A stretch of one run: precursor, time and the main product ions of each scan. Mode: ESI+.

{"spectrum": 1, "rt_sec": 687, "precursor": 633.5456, "masses": [158.9633,226.9488,263.1960,294.9346,317.1734,359.2528,359.8703,360.2534,362.9245,363.9286,377.2650,378.2692,430.9117,431.9099,432.8690,442.3074,498.9010,519.4304,615.4904,616.5021,630.4424,631.4393], "heights": [37.6,92.1,12.5,9.4,7.0,31.7,11.9,10.6,87.9,7.6,100.0,46.2,63.3,8.7,6.2,8.1,14.7,11.2,11.2,6.2,53.0,34.8]}

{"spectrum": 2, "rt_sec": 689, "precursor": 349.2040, "masses": [160.1318,217.0965,283.0073,290.1433,347.1035,347.1906,347.2706], "heights": [35.7,40.8,63.3,58.2,36.7,100.0,59.2]}

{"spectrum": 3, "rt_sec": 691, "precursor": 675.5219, "masses": [135.1021,200.9540,257.2512,264.1312,264.2768,301.2632,313.2957,314.2970,356.2108,363.2124,364.2099,365.2133,378.8423,388.8479,404.9375,419.2403,537.3894,636.4115,639.9059,641.4391,671.5067,673.4943], "heights": [11.9,11.9,13.9,14.7,14.2,10.9,14.2,12.9,13.2,100.0,29.9,11.1,14.2,13.2,12.9,15.2,17.0,11.1,13.9,13.2,21.8,16.5]}

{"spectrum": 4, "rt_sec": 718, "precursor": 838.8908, "masses": [147.1195,154.9808,158.9607,226.9510,242.1193,265.9632,294.9505,319.2137,357.1467,362.9240,430.9093,496.3387,537.9294,566.8943,574.3234,634.8770,646.3464,702.8605,753.4300,770.8434,771.4963,775.6183], "heights": [7.8,8.9,13.8,100.0,9.8,7.6,10.7,7.4,8.1,11.1,9.6,8.9,10.2,23.4,12.7,17.3,8.1,36.5,7.8,9.6,9.8,7.6]}

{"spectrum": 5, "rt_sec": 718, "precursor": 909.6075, "masses": [158.9636,226.9503,362.9263,430.9130,494.5685,495.5596,498.8945,555.2439,572.2297,581.2149,582.2155,587.2627,599.2268,613.2360,614.2423,631.2489,632.2562,633.2720,634.8747,635.8766,702.8521,770.8483], "heights": [12.0,82.6,35.5,26.9,21.4,16.8,21.9,18.9,14.9,25.8,18.5,22.5,20.2,13.2,14.1,100.0,34.3,13.9,26.3,12.2,21.6,18.7]}

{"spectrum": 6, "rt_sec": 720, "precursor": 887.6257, "masses": [226.9503,362.9336,366.1139,430.9086,499.2114,531.2427,532.2345,536.2434,548.2421,549.2512,550.2493,551.3104,559.2318,577.2511,591.2624,592.2604,593.2668,594.2789,608.2622,609.2688,610.2767,611.2750], "heights": [8.0,6.7,4.5,7.9,6.0,6.3,7.0,6.6,14.8,23.9,17.9,4.7,10.1,4.7,34.0,9.9,5.4,4.6,34.3,100.0,30.1,7.6]}

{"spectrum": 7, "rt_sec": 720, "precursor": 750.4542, "masses": [693.3485,694.3519,709.3809,710.3837,711.3827,712.3831,713.3812,747.8469], "heights": [6.8,4.3,100.0,48.4,49.2,16.6,4.8,4.9]}

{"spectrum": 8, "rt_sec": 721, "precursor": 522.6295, "masses": [131.1563,139.1122,159.9299,184.8868,199.1879,201.0744,265.9705,270.3182,282.3072,302.8946,317.9227,385.2369,388.8542,418.3577,427.1440,432.6613,483.8059,490.8093,511.2974,519.8204,520.4755,520.5743], "heights": [27.6,29.7,29.7,27.6,31.0,30.3,31.7,100.0,32.4,33.8,28.3,28.3,29.0,36.5,31.7,28.3,31.0,32.4,35.9,40.7,31.0,95.1]}

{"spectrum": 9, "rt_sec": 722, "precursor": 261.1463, "masses": [103.9553,159.0925,179.1138,183.0939,193.1000,218.1437,219.0942,259.1108,259.1436], "heights": [89.3,64.3,100.0,84.0,96.4,66.1,84.0,69.7,76.8]}

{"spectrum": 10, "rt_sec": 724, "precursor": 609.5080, "masses": [200.8637,200.9540,226.9513,240.1691,251.1591,283.3246,290.1608,297.2017,317.1723,339.0456,341.1965,346.0111,353.2343,430.9057,453.4199,475.3916,505.3987,562.5837,565.5590,567.5609,606.3972,607.5148], "heights": [45.4,77.2,46.6,57.9,68.2,45.4,55.6,100.0,51.1,53.4,51.1,46.6,60.2,54.5,47.7,51.1,48.9,45.4,51.1,48.9,52.3,80.6]}

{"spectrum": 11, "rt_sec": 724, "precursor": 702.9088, "masses": [158.9612,177.0936,181.0459,226.9494,227.9502,289.0982,295.9598,305.0803,345.1592,362.9251,430.9137,439.2042,498.9016,566.8848,634.8809,637.6022,640.4902,698.9758,699.4077,699.5035,700.4926,701.3926], "heights": [64.2,10.2,10.4,75.2,16.8,17.9,9.8,12.6,26.4,55.0,100.0,10.0,22.2,25.2,23.2,10.0,10.9,16.2,11.7,12.6,11.7,21.8]}

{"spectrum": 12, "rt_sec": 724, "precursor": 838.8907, "masses": [158.9643,174.1211,226.9518,265.9599,283.1585,297.9972,299.0254,302.1724,362.9249,430.9118,443.1924,498.8975,500.9120,566.8916,585.3801,634.8756,702.8635,723.4951,770.8408,771.4974,772.4800,835.5662], "heights": [13.8,7.2,100.0,7.2,8.7,7.5,7.4,7.7,17.2,29.2,8.3,13.2,8.0,21.2,9.4,17.3,28.5,7.5,7.5,14.9,10.0,10.3]}

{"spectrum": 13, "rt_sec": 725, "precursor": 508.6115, "masses": [129.9901,158.9619,254.1354,256.2639,256.2975,256.3230,257.2798,268.2975,301.1732,371.1636,373.1343,406.2561,439.1436,441.2953,505.3194,505.5283,505.8326,506.2948,506.3321,506.5197,506.5579,506.8000], "heights": [34.3,32.8,38.8,61.2,49.3,32.8,37.3,33.6,36.6,61.2,39.6,34.3,72.4,78.4,38.8,64.2,49.3,38.8,50.0,54.5,100.0,34.3]}

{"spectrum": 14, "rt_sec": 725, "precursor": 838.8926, "masses": [158.9554,158.9716,200.9483,226.9516,227.9566,254.1195,265.9574,294.9364,299.0906,362.9241,401.9482,430.9153,469.9116,498.8992,499.9055,566.8845,567.8839,634.8779,702.8645,704.6674,770.8453,772.5093], "heights": [8.3,8.1,7.9,100.0,8.4,10.1,9.4,15.1,8.8,31.3,7.7,24.9,8.1,8.1,9.1,48.1,9.9,21.7,58.6,7.7,21.7,12.3]}

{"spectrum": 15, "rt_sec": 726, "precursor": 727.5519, "masses": [119.0847,218.0714,226.9539,265.9619,278.7315,297.9901,318.8575,320.8610,383.0258,419.1703,456.8378,569.3211,572.8646,640.8575,657.3660,661.4771,684.7908,685.4391,686.4354,704.4402,725.4661,725.5271], "heights": [26.2,30.2,34.3,26.2,23.3,23.3,23.8,23.3,25.6,27.9,28.5,23.8,26.2,28.5,24.4,26.2,23.3,91.3,100.0,25.0,35.5,38.4]}

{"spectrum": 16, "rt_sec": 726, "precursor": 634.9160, "masses": [158.9631,226.9512,226.9960,251.1679,265.9651,294.9349,299.1870,362.9253,363.0346,363.9257,430.9161,432.9104,483.1208,492.4044,496.4050,497.2892,498.9058,566.8817,571.2984,591.2951,631.4252,633.3754], "heights": [73.9,100.0,9.3,9.1,15.1,11.4,9.1,63.1,9.8,10.2,47.3,13.9,9.8,9.1,13.1,10.6,13.5,9.8,10.0,15.8,10.6,17.2]}

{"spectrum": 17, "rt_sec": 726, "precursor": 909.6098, "masses": [158.9621,226.9503,247.1435,294.9361,362.9256,430.9201,494.5674,498.9061,537.2185,555.2369,566.8849,581.2123,613.2427,631.2535,632.2574,634.8792,702.8593,703.8857,770.8450,771.8728,839.8702,905.5729], "heights": [16.4,100.0,16.9,25.0,33.5,17.5,15.5,21.0,17.3,13.7,29.6,15.3,15.3,26.7,20.5,19.8,30.5,17.3,14.1,14.8,13.0,18.2]}

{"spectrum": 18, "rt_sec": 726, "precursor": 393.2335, "masses": [149.9112,158.9645,226.9476,226.9840,329.2407,345.1932,354.9833,391.0920,391.2022], "heights": [44.2,100.0,42.1,71.5,37.9,45.3,41.0,45.3,41.0]}

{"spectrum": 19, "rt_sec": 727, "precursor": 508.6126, "masses": [174.9355,213.0998,219.1480,227.1631,229.1352,235.1301,256.2650,256.2981,265.9641,276.1512,284.2837,301.2032,371.1516,375.9293,382.1873,421.3189,437.2179,443.1989,445.4056,462.2204,469.3336,506.5668], "heights": [35.3,41.2,40.2,37.2,35.3,37.2,35.3,44.1,44.1,35.3,40.2,51.0,55.9,42.2,48.0,51.0,39.2,39.2,44.1,36.3,39.2,100.0]}

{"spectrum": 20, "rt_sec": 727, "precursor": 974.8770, "masses": [151.1536,158.9633,174.0889,226.9499,227.9527,362.9231,379.9262,430.9149,494.5470,498.9028,581.3972,634.8613,634.8942,702.8558,770.8410,773.9974,838.8413,838.9156,885.8390,903.5609,911.6018,972.7479], "heights": [10.0,15.6,9.4,100.0,11.3,29.0,9.6,24.3,10.9,10.7,9.6,11.5,11.5,20.7,16.8,10.2,17.9,10.9,10.7,10.9,9.8,10.0]}

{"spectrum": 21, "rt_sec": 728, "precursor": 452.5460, "masses": [178.9901,187.0344,200.2343,226.9531,228.2713,240.2668,247.9568,250.8800,261.0276,268.2965,353.0572,355.1508,371.1712,388.0696,393.2228,413.2708,414.2688,450.3333], "heights": [72.1,90.2,60.7,57.4,88.5,65.6,60.7,83.6,63.9,67.2,100.0,96.8,67.2,65.6,59.0,50.8,80.3,62.3]}

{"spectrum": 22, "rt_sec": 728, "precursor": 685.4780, "masses": [147.0634,187.0311,207.0336,214.1472,226.9518,227.9542,257.0843,285.1705,347.1881,355.0609,378.9145,403.2437,431.0830,447.0876,567.9049,614.3353,615.3823,618.5197,682.4545,682.5352,682.6643,683.4333], "heights": [6.1,6.1,5.9,6.2,10.6,11.1,7.0,6.3,6.2,6.3,5.9,6.1,8.1,6.1,7.0,6.6,6.3,6.3,7.1,7.3,6.0,100.0]}

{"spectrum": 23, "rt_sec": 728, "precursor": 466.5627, "masses": [150.0374,217.1019,226.9562,242.2774,265.9569,270.3250,352.3845,375.2005,387.1020,401.9246,401.9658,463.2733,463.7697,464.2125,464.3087,464.5067], "heights": [77.3,46.7,100.0,77.3,98.7,53.3,53.3,49.3,50.7,45.4,58.7,94.7,98.7,46.7,96.0,44.0]}

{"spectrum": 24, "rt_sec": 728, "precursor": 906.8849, "masses": [226.9509,265.9597,362.9211,494.5620,521.2482,537.2466,538.2520,565.2411,566.2480,566.8856,581.2761,625.2673,631.2440,632.2546,633.2499,634.8826,703.8708,770.8452,771.8315,838.8329,903.5721,904.5605], "heights": [100.0,11.1,10.7,14.3,13.7,19.1,26.2,9.9,14.9,8.8,9.9,9.3,22.9,12.3,10.7,15.9,9.9,16.0,10.2,9.8,25.1,21.3]}

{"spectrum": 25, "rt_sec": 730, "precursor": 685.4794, "masses": [226.9499,384.1343,430.9140,626.7437,664.4543,683.4321], "heights": [26.5,15.6,31.4,14.4,24.9,100.0]}

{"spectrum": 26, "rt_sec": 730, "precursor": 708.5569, "masses": [160.9682,226.9501,439.2022,440.2008,495.2615,496.2629,497.2642,551.3245,552.3288,553.3318,607.3851,639.4041,645.5443,663.4504,664.4528,705.5197], "heights": [4.1,10.1,23.4,8.4,100.0,26.1,7.0,39.7,13.8,7.8,23.9,4.1,5.5,60.1,30.3,4.1]}

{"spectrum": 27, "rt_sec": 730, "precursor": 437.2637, "masses": [159.0347,184.8895,214.2630,255.2136,263.1276,267.1820,270.1507,301.1333,321.8519,324.0838,367.1508,369.1557,371.1628,373.2280], "heights": [78.0,52.5,86.4,61.0,100.0,66.1,71.2,64.4,72.9,72.9,59.3,91.5,100.0,66.1]}

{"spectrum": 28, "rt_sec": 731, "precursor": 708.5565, "masses": [439.2026,440.2060,495.2647,496.2665,497.2696,551.3263,552.3309,607.3881,608.3925,663.4528,664.4539,665.4588], "heights": [22.4,8.0,100.0,37.6,8.6,44.3,15.2,14.0,5.9,51.9,33.0,5.9]}

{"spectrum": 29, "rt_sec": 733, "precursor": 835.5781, "masses": [158.9647,171.0598,171.1015,173.0780,174.0802,175.0895,175.1211,177.1127,204.9725,226.9504,228.9491,315.3505,362.9292,514.4160,535.2939,566.8936,634.8826,634.9434,702.4105,702.8696,770.8577,835.5755], "heights": [11.8,6.0,5.5,100.0,10.1,5.4,10.4,5.4,5.8,73.7,8.5,6.1,8.5,6.5,5.5,33.4,11.2,5.9,6.2,20.9,9.6,11.8]}

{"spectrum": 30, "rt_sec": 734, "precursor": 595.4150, "masses": [128.9511,158.9661,171.1093,226.9530,252.8795,257.1850,317.2087,340.3526,362.9282,430.9112,431.3286,436.4944,456.8224,509.2622,522.5553,523.2744,525.2924,526.2852,527.2994,558.5756,575.5041,593.3908], "heights": [31.3,88.5,35.1,100.0,34.3,45.8,49.6,32.0,35.1,35.1,35.1,34.3,35.1,32.0,30.5,36.6,47.3,35.9,33.6,30.5,36.6,32.0]}

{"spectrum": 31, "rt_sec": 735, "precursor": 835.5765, "masses": [54.9772,158.9626,173.0766,174.0821,174.1342,175.0862,177.1346,226.9504,227.9549,362.9263,430.9143,507.2894,566.8871,579.2946,634.8774,685.4399,686.4462,702.8651,703.8799,770.8347,771.4788,833.4915], "heights": [6.8,16.8,100.0,10.4,5.6,9.7,5.7,61.5,9.9,6.7,12.5,6.3,12.8,6.3,11.2,8.5,8.3,12.0,7.2,7.2,7.1,7.6]}

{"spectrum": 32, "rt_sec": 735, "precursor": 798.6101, "masses": [130.1558,136.1113,137.1096,139.1081,158.9479,184.8903,226.9483,353.2717,368.1378,430.9142,431.0005,463.2843,463.7790,466.3263,551.3246,645.7644,664.4495,686.4219,687.4522,727.4615,794.6237,796.5297], "heights": [5.6,100.0,9.5,6.0,6.2,5.8,13.6,6.2,6.1,6.6,8.0,11.5,8.4,5.8,9.4,5.6,5.7,9.1,8.3,12.8,6.9,6.5]}

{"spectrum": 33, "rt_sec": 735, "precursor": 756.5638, "masses": [94.0642,97.0785,158.9617,226.9492,378.9235,485.3458,495.2528,508.7599,610.2455,627.7846,685.4363,686.4417,687.4434,688.4274,695.3520,696.3476,711.2129,711.3787,712.3837,713.3892,714.3862,752.5942], "heights": [32.7,6.4,9.1,18.0,6.7,6.7,6.9,7.4,7.1,8.1,100.0,46.4,21.1,6.7,12.7,7.1,7.0,69.0,90.4,49.7,10.4,6.7]}

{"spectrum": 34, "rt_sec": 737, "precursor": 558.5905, "masses": [166.1279,226.9472,256.9598,268.9784,294.9973,303.2288,330.8422,332.8318,352.8915,353.9179,362.9141,362.9764,420.8788,425.1351,490.0779,493.1273,509.7282,526.3347,555.3402,555.3814,555.5883,556.3525], "heights": [34.5,73.1,31.7,33.8,33.1,100.0,40.7,35.8,34.5,40.0,38.6,31.7,49.6,32.4,37.2,33.8,33.1,32.4,44.1,44.1,37.9,50.3]}

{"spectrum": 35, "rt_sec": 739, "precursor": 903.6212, "masses": [226.9496,362.9226,430.9095,503.2394,521.2532,537.2466,538.2533,539.2573,565.2413,566.2483,566.8842,567.2470,581.2713,607.2526,608.2574,609.2529,625.2629,626.2664,634.8738,702.8608,770.8500,885.5530], "heights": [45.0,19.5,18.2,25.7,19.7,44.9,63.1,30.3,72.2,34.3,18.9,16.1,19.6,34.7,22.9,18.8,100.0,36.4,22.6,18.1,26.2,26.0]}

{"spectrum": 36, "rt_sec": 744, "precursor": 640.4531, "masses": [108.0755,122.0912,161.0211,226.9498,237.1938,243.9409,254.2794,290.9795,301.2021,302.1735,362.9142,372.9970,377.0208,412.9963,421.3500,437.1800,443.4781,446.8880,507.4236,577.4707,638.4806,638.6956], "heights": [82.5,74.6,73.0,85.7,65.1,66.6,95.2,71.4,79.3,63.5,66.6,76.2,68.3,74.6,76.2,100.0,77.8,79.3,73.0,65.1,61.9,71.4]}

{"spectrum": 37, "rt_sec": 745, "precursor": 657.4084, "masses": [122.0934,123.1014,142.1243,158.9620,159.9632,214.1624,217.1260,226.9503,243.9436,252.8806,410.3058,452.4056,499.3226,524.8256,567.9209,587.4232,592.8015,619.4543,654.4249,654.6082,655.3740,655.4036], "heights": [27.1,29.4,31.1,42.4,26.6,27.7,33.3,100.0,31.1,27.1,26.6,36.7,29.4,48.0,27.1,27.7,29.4,33.9,33.3,32.8,31.6,28.2]}

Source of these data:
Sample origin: Cyanobacteria
Mass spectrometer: maXis
Study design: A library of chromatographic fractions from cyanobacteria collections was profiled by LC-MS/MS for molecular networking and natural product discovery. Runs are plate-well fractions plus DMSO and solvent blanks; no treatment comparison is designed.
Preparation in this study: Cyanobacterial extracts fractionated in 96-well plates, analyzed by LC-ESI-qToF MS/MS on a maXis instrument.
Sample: method: LC-ESI-qToF MS/MS, maXis
Data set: Cyanobacteria
MassIVE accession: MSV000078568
